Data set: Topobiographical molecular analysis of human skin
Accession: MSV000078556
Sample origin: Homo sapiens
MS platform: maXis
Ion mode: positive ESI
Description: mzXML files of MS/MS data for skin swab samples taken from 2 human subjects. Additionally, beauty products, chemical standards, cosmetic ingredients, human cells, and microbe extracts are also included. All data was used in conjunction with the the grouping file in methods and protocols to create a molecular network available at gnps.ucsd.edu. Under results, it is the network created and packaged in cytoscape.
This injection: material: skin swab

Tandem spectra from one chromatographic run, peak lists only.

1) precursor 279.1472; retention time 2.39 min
103.053|27 110.845|7 120.080|100 121.087|8 156.082|8
159.110|9 166.112|8 173.075|9 184.156|9 185.080|7
187.080|8 206.073|8 221.078|11 224.123|7 230.985|7
233.162|15 241.012|17 251.020|8 253.161|9 259.027|12
273.040|7 274.026|7

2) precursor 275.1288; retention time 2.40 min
93.899|6 118.063|7 128.063|17 129.070|13 130.065|14
133.063|7 137.061|7 141.071|6 155.060|9 156.081|14
158.115|7 159.091|31 168.080|11 169.082|9 184.077|11
188.069|7 202.086|100 203.090|13 212.070|8 239.133|6
240.064|14 258.076|24

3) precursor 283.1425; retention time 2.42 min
91.048|16 97.097|16 99.080|17 107.054|17 121.082|16
138.033|30 140.113|16 149.126|18 153.049|17 160.994|19
167.139|17 170.059|16 177.092|28 189.084|17 209.187|18
211.105|17 222.079|18 234.218|17 239.284|17 265.132|25
267.128|19 281.134|100

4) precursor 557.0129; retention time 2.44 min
126.056|37 129.101|36 167.068|31 211.089|32 215.139|62
243.142|29 253.097|42 272.115|32 283.151|33 297.130|35
303.117|31 325.151|30 347.150|100 348.152|50 369.127|36
377.158|43 447.238|30 480.221|30 511.278|31 551.296|35
555.248|34 555.283|36

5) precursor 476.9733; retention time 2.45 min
129.102|59 131.052|19 132.097|25 134.042|23 143.119|100
171.113|54 172.115|29 186.120|20 187.069|24 197.130|22
228.138|20 245.073|40 263.083|34 299.208|25 347.155|22
432.924|28 470.024|21 470.922|40 471.258|29 473.912|22
474.753|28 475.274|52

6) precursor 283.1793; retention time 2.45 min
105.072|39 115.038|44 117.070|49 119.034|49 128.064|40
143.952|40 148.041|37 158.992|39 175.005|47 183.099|53
198.002|37 208.105|44 209.117|37 215.025|42 215.183|46
223.139|51 244.028|40 247.132|40 258.254|44 265.139|100
281.133|77 281.192|81

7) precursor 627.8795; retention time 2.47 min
110.070|27 183.106|31 199.105|30 201.124|31 203.062|35
254.094|27 265.142|72 283.150|100 313.163|41 325.161|45
326.070|28 337.193|32 352.161|31 365.135|57 365.197|26
390.221|32 411.703|33 458.233|38 480.216|32 480.259|27
518.765|27 577.267|27

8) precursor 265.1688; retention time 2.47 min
91.054|13 111.045|43 115.055|19 119.085|13 129.069|19
141.068|15 155.060|13 158.073|16 159.078|18 175.075|23
187.111|30 189.092|29 193.086|100 201.130|27 211.115|13
212.122|13 217.122|16 219.141|12 227.075|15 229.121|31
247.132|22 251.087|19

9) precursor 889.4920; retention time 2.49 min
111.043|3 147.079|5 159.081|7 159.123|3 175.072|5
193.087|8 199.111|5 201.130|5 211.111|9 217.119|8
229.119|4 247.130|17 248.135|5 265.143|100 266.148|15
267.148|7 283.152|19 284.147|4 427.194|7 445.205|35
446.210|10 467.180|6

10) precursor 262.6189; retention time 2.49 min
93.068|23 95.085|25 103.054|41 133.063|33 145.061|23
145.099|37 146.049|23 147.079|24 155.085|27 158.069|36
185.090|29 187.110|23 189.084|25 190.045|23 207.045|24
243.123|33 244.148|23 244.178|26 247.088|34 247.131|26
251.084|78 261.110|100

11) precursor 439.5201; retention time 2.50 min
106.049|63 110.072|39 129.102|49 142.087|19 186.127|23
221.077|33 226.117|26 230.161|22 253.091|35 253.134|25
263.144|19 298.139|22 352.162|25 365.192|21 384.224|20
420.242|19 430.468|100 430.725|71 431.225|28 434.973|94
435.226|55 435.472|88

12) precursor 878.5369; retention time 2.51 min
127.037|67 181.089|67 433.232|62 480.244|65 549.152|100
553.805|62 558.236|75 558.283|75 574.185|72 579.179|65
586.316|65 604.339|70 620.864|72 645.837|80 677.034|67
710.724|62 718.367|75 772.283|70 794.605|70 825.940|97
866.093|62 876.858|72

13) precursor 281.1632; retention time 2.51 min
105.037|52 110.068|45 115.053|57 121.104|45 128.063|52
129.055|50 168.076|55 175.074|48 178.112|64 179.117|50
191.182|52 201.086|45 209.121|55 221.129|55 233.151|45
239.093|45 239.124|45 261.163|48 265.140|100 268.078|55
279.104|48 279.155|50

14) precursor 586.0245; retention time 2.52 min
129.102|68 181.050|64 201.125|100 215.110|56 217.080|76
244.125|72 249.133|62 283.152|88 298.134|66 311.151|70
325.161|72 370.213|70 409.151|76 445.745|86 451.164|62
472.251|64 480.210|66 524.496|60 526.314|64 574.823|60
579.291|66 583.202|76

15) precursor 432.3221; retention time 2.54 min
131.069|2 133.086|29 161.077|2 175.093|3 177.112|20
178.114|3 221.138|10 222.139|3 239.149|2 265.165|4
283.175|3 299.167|2 309.191|3 327.200|4 353.214|1
371.227|6 372.232|2 397.244|3 415.253|100 415.927|1
416.256|19 417.257|5

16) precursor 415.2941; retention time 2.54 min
132.083|6 133.086|100 134.086|10 145.073|7 147.046|7
154.081|7 172.135|9 176.104|6 177.112|60 185.076|6
205.144|6 221.137|24 222.088|6 227.100|6 239.148|9
242.103|6 260.146|9 265.062|7 265.160|9 356.222|12
376.975|7 399.134|7

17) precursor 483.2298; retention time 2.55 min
110.077|21 137.059|57 138.064|36 161.061|21 163.072|30
210.061|21 221.061|39 225.108|24 237.092|21 247.128|36
271.096|27 281.140|24 297.110|27 309.117|26 315.122|100
316.123|35 339.117|24 379.182|24 421.161|22 463.178|23
480.262|47 481.248|32

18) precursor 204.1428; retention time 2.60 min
96.881|5 102.059|6 104.079|5 132.101|12 142.080|5
143.105|32 144.111|9 145.073|5 145.109|4 145.929|5
158.117|100 159.121|17 160.122|6 160.989|4 171.100|6
181.951|5 187.121|4 202.179|14

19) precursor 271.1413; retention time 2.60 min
120.994|39 123.079|44 127.079|39 141.084|51 151.146|41
153.073|39 155.110|42 161.096|39 162.973|39 165.071|39
179.098|42 185.108|39 193.122|39 194.121|44 203.022|39
211.082|42 211.104|41 213.038|61 229.020|83 231.055|44
247.025|100 264.118|46

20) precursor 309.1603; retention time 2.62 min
113.056|21 115.063|20 128.056|21 135.110|21 146.071|21
156.073|23 160.011|24 165.130|21 167.167|24 181.050|24
182.059|23 193.130|22 200.049|25 207.059|23 209.999|21
222.068|26 224.135|23 230.067|25 234.085|100 247.026|27
293.137|25 307.152|29

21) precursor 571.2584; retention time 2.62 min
110.036|10 140.046|10 153.054|13 167.067|15 181.049|100
182.050|11 199.062|15 211.097|20 213.038|9 242.076|11
253.106|9 273.110|12 283.081|9 302.112|10 309.133|8
319.116|10 321.129|8 325.095|9 337.126|12 343.102|41
391.134|9 569.267|9

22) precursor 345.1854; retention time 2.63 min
105.033|46 106.034|12 135.048|8 146.066|10 162.068|9
163.076|100 164.078|17 181.051|21 185.165|13 186.173|8
195.067|9 199.181|9 211.148|8 213.159|18 258.104|9
261.131|14 266.077|13 300.094|9 303.091|11 313.109|12
314.118|9 343.153|9

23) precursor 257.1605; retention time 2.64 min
111.077|82 119.862|55 125.059|80 139.056|72 147.074|67
151.988|57 153.128|55 155.035|62 158.058|67 168.071|60
177.124|60 178.096|67 181.087|77 181.121|62 218.091|57
221.123|60 221.156|100 223.094|92 236.029|60 238.071|62
239.170|60 241.108|67

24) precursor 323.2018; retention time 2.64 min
75.999|9 99.028|8 109.065|8 111.045|12 143.068|8
155.070|18 173.081|43 197.105|11 199.096|12 205.074|12
216.105|11 217.107|100 218.109|23 219.110|17 235.101|9
237.108|11 238.086|9 239.139|12 261.135|13 285.279|11
305.159|15 321.135|14

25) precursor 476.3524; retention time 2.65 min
133.086|26 134.087|4 177.113|40 221.137|11 222.142|4
230.119|4 235.107|4 251.129|4 265.163|15 267.153|8
283.182|5 309.190|12 319.095|4 327.202|5 353.214|5
371.225|12 415.256|10 441.274|4 459.280|100 460.280|42
461.284|8 474.316|4

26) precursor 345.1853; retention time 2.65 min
105.032|62 106.036|10 153.068|13 154.074|15 163.075|100
164.076|29 181.051|17 182.074|17 185.163|38 187.141|18
200.060|14 211.076|47 212.077|13 213.162|29 215.141|15
223.076|15 231.157|11 233.150|17 258.126|11 273.125|11
291.098|15 309.113|20

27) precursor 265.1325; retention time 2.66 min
105.069|9 115.054|10 116.063|9 128.059|9 129.069|6
132.056|6 144.056|9 161.060|9 173.058|11 174.060|7
189.094|7 190.060|7 191.065|9 203.074|7 205.086|13
206.085|10 207.099|20 217.086|15 221.111|7 231.099|12
249.112|100 250.115|7

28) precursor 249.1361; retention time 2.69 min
115.055|59 116.059|37 128.062|100 129.067|78 131.049|34
132.061|66 139.037|28 141.069|77 143.050|38 144.056|37
145.065|51 159.081|78 161.094|32 171.082|63 173.059|33
187.074|84 189.089|51 199.077|29 204.077|52 219.099|47
226.098|28 231.104|58

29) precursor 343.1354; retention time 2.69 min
97.027|15 105.035|38 125.022|20 137.061|10 138.028|10
163.074|91 164.079|31 170.121|10 181.050|100 184.103|10
185.163|43 193.125|12 200.064|17 211.145|14 213.160|23
223.079|12 225.121|17 231.133|10 236.076|29 319.073|12
325.092|15 328.127|11

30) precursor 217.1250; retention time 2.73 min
101.059|8 111.045|39 115.057|8 128.047|5 128.063|10
129.056|18 131.083|6 141.067|6 145.063|8 153.089|5
153.128|5 155.070|51 156.073|17 157.064|7 173.081|100
174.081|6 177.089|7 181.083|6 189.089|29 191.108|7
199.097|23 201.090|5

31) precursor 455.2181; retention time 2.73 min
99.066|6 125.025|7 126.052|5 133.102|5 140.049|9
192.065|6 209.079|13 209.166|8 227.090|21 228.097|20
239.088|100 247.130|8 332.858|7 365.129|6 376.199|6
403.124|6 410.092|9 414.282|6 420.082|6 435.341|11
435.519|6 453.347|27

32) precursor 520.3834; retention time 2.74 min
133.085|25 134.092|3 175.099|3 177.110|19 219.097|6
221.139|5 263.126|3 265.159|5 268.082|3 281.134|6
307.112|4 309.190|7 310.202|3 327.199|3 397.242|3
415.251|4 459.284|5 460.283|3 503.307|100 504.309|20
505.309|8 517.313|3

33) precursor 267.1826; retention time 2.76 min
105.033|16 128.061|21 141.092|46 142.095|17 144.059|17
147.048|18 147.115|18 149.097|18 157.066|28 167.080|18
187.076|17 209.116|26 229.215|23 231.088|17 232.135|28
245.045|17 249.109|28 253.105|19 254.282|19 257.063|19
265.107|100 265.139|90

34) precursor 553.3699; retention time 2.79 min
129.098|11 143.114|15 203.109|22 238.108|13 239.092|13
249.112|58 253.084|13 267.120|26 295.155|14 299.151|14
299.205|19 301.161|11 307.157|14 323.144|15 337.103|100
338.109|35 365.136|13 370.238|12 419.170|13 485.294|11
499.198|13 516.895|12

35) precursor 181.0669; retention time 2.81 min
105.074|9 108.019|16 111.044|10 113.967|11 115.053|10
121.105|11 123.006|9 124.988|9 125.059|15 133.103|14
137.023|9 138.032|15 140.045|13 142.023|10 147.046|19
148.094|9 151.044|10 153.054|100 154.057|12 161.057|10
164.140|9 179.107|13

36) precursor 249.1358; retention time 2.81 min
115.054|89 116.063|71 117.066|36 128.062|59 140.062|41
141.071|67 156.142|44 157.064|65 159.081|92 169.067|65
182.067|38 187.073|100 189.054|45 189.090|39 189.128|53
190.064|53 195.136|45 204.077|97 207.039|41 231.106|67
242.097|41 247.088|59

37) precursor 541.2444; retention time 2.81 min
140.044|11 171.066|12 177.097|11 181.050|100 182.055|30
199.061|12 201.084|11 219.100|16 223.097|11 265.095|12
283.149|9 289.103|10 290.105|10 293.143|18 307.115|10
325.121|10 325.205|11 331.155|28 332.148|16 337.108|10
343.102|32 450.438|9

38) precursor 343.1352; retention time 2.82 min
97.028|3 99.046|2 105.033|10 108.021|4 109.027|6
123.007|4 125.060|2 127.040|3 138.031|3 140.048|2
155.070|4 163.075|21 164.079|4 181.050|100 182.052|12
183.052|2 185.164|2 199.060|10 213.156|3 325.092|23
326.093|4 341.193|3

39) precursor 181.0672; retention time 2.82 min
85.027|14 91.065|13 93.036|13 95.013|21 95.051|13
105.072|13 108.020|16 110.036|27 112.048|18 119.082|19
121.032|13 121.104|18 123.007|20 125.061|21 138.029|13
140.049|13 153.054|100 154.057|30 159.070|31 160.115|17
163.074|14 171.063|21

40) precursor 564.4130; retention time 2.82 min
120.084|4 133.085|19 134.088|6 177.109|9 178.109|3
221.136|4 265.165|6 266.170|5 283.156|6 307.151|4
309.186|4 337.103|9 353.217|8 365.137|4 387.145|4
397.242|4 459.276|7 485.289|4 547.331|100 548.336|18
549.331|12 550.342|4

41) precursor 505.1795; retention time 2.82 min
124.076|54 135.122|50 138.096|50 181.048|50 187.148|54
198.963|52 207.059|46 209.156|100 211.132|78 219.129|52
246.170|54 265.107|62 269.134|54 321.170|48 333.087|54
334.202|54 349.052|66 375.055|50 399.070|52 440.749|54
496.138|48 502.273|56

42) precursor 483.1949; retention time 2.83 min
97.028|7 125.020|7 127.039|11 140.046|9 151.036|13
153.055|9 181.049|100 182.053|20 207.066|14 221.082|7
223.094|7 225.108|9 231.064|21 232.060|9 239.090|11
249.072|11 265.102|16 325.094|8 338.695|8 343.104|30
451.162|8 481.237|9

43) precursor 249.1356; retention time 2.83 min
115.054|85 116.056|42 117.067|35 128.062|73 129.068|52
141.070|63 144.061|48 145.068|34 156.060|37 157.067|50
159.081|45 160.082|35 161.060|36 171.044|67 171.078|52
173.056|35 187.075|56 189.092|61 204.078|100 205.080|50
221.119|54 231.102|65

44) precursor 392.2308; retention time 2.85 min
96.997|4 137.061|6 150.039|4 151.038|6 160.062|12
172.061|11 173.072|4 181.057|4 188.054|5 189.064|9
199.081|4 219.100|5 221.072|4 236.102|4 239.063|4
260.150|100 261.152|13 262.152|4 265.079|4 282.130|4
311.092|6 357.058|4

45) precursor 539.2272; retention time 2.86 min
151.039|17 156.077|11 163.062|8 181.049|100 182.053|12
197.079|22 198.081|9 199.062|18 285.133|8 309.162|9
325.091|24 335.079|9 337.107|31 343.101|36 344.108|19
391.182|8 445.208|8 468.285|7 498.495|8 507.495|12
532.311|9 537.180|9

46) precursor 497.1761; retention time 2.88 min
108.020|4 109.098|3 110.034|5 123.003|3 125.062|4
130.160|3 140.047|6 141.049|4 153.055|13 167.074|4
177.050|4 181.049|100 182.052|9 199.060|15 267.156|9
297.151|4 325.090|14 337.102|6 343.102|20 345.101|4
460.926|3 495.177|6

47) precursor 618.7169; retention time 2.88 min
105.033|63 108.859|70 129.102|74 181.049|86 187.103|63
189.101|63 227.172|63 229.121|100 248.133|74 305.136|98
329.230|74 365.204|72 402.693|67 467.738|65 480.220|65
517.308|65 538.776|65 547.316|67 615.357|77 616.070|81
616.235|72 616.961|65

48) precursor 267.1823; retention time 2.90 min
99.045|16 105.033|16 107.048|16 109.069|16 122.104|16
125.057|22 141.051|16 141.068|20 149.134|16 182.109|18
183.106|18 184.104|100 185.079|16 186.102|18 196.104|16
203.138|16 229.118|16 249.111|54 249.151|25 250.117|67
265.096|27 265.143|57

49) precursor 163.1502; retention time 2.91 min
88.973|2 89.059|6 90.058|2 101.096|32 102.001|2
102.098|2 103.055|3 104.974|2 105.031|6 105.070|2
107.070|100 108.076|4 109.074|5 116.961|2 118.040|2
119.047|2 120.080|2 123.082|6 131.048|2 133.063|2
145.121|3 161.009|2

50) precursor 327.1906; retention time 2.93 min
101.096|9 103.054|5 105.068|3 107.070|19 109.071|3
133.064|6 137.060|7 145.123|3 151.074|3 163.074|15
163.132|100 164.005|3 164.088|6 164.136|16 168.089|3
189.093|4 223.106|3 244.084|3 245.164|3 263.107|4
295.132|9 325.196|9

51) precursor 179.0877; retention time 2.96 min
91.052|11 101.095|26 102.099|7 107.049|17 107.070|61
118.040|7 119.050|27 125.041|7 128.056|7 133.065|20
134.067|7 136.031|7 138.040|7 147.044|100 148.048|13
154.076|10 161.060|87 162.064|11 163.024|7 163.132|73
164.138|16 169.065|7

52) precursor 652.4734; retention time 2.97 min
133.087|12 177.109|15 209.154|10 221.142|8 265.163|22
285.136|10 308.089|7 309.198|9 319.064|7 337.102|33
353.217|10 363.148|8 369.218|11 393.186|14 394.188|12
412.225|8 441.268|9 591.362|8 635.384|100 636.391|40
637.383|13 650.101|9

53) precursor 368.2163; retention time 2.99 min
115.055|8 120.051|6 123.114|6 133.098|13 135.080|6
137.095|12 148.051|43 149.056|8 191.146|8 192.082|6
209.154|9 218.127|24 219.133|8 220.081|6 236.140|100
237.142|17 244.109|8 275.080|6 288.176|6 289.068|7
333.112|7 366.135|20

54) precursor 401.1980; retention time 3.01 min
123.041|17 156.056|41 167.069|75 185.114|17 205.087|31
208.051|25 215.080|18 217.085|74 219.102|25 231.077|17
239.068|19 247.093|51 263.069|21 272.150|22 330.109|43
331.116|70 336.097|18 339.123|19 351.122|61 352.127|18
383.147|100 384.152|22

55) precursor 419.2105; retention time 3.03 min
115.054|19 117.069|10 145.065|22 155.059|8 156.056|17
167.071|19 173.059|22 190.063|14 203.069|10 205.085|100
206.088|11 208.052|8 217.084|46 218.090|9 235.096|45
247.095|12 265.106|22 330.109|19 331.116|10 351.121|15
383.147|21 401.159|19

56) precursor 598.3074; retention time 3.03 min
105.068|10 145.062|25 167.071|31 168.072|10 169.074|12
173.057|22 180.085|11 181.046|10 187.076|9 190.062|17
204.078|12 205.087|41 217.086|28 235.096|33 236.102|17
265.107|100 266.112|26 383.147|14 401.160|43 402.167|14
419.171|15 443.226|9

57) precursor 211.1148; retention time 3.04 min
95.050|25 105.002|29 105.034|55 113.967|32 121.061|49
122.040|35 129.068|26 133.101|49 135.129|33 149.060|100
152.116|31 153.051|27 165.100|37 167.073|82 171.097|33
175.153|26 177.051|92 177.090|27 183.104|30 193.103|27
209.084|89 209.113|38

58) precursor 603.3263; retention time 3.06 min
107.083|8 116.071|10 181.052|8 195.047|7 205.084|10
209.048|26 210.051|9 211.056|9 227.060|48 228.060|11
245.069|28 246.072|7 263.083|13 265.109|11 320.159|8
401.165|13 415.165|100 416.166|23 417.174|9 419.175|10
430.138|6 433.180|8

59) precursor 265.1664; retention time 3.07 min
115.054|15 128.061|17 145.064|15 154.818|13 155.058|20
156.058|29 157.029|18 167.108|15 173.058|57 179.106|18
187.077|15 189.124|14 190.062|34 191.110|15 203.070|25
205.085|58 209.117|100 210.117|13 217.085|32 229.142|19
235.098|18 249.149|32

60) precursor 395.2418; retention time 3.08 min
121.040|40 123.086|33 150.189|48 162.070|34 175.076|37
185.111|36 189.032|42 198.128|34 228.177|36 233.080|100
235.138|40 263.077|33 267.109|33 273.079|34 325.142|36
343.189|33 347.171|34 375.189|43 379.199|36 380.004|39
382.232|49 393.194|91
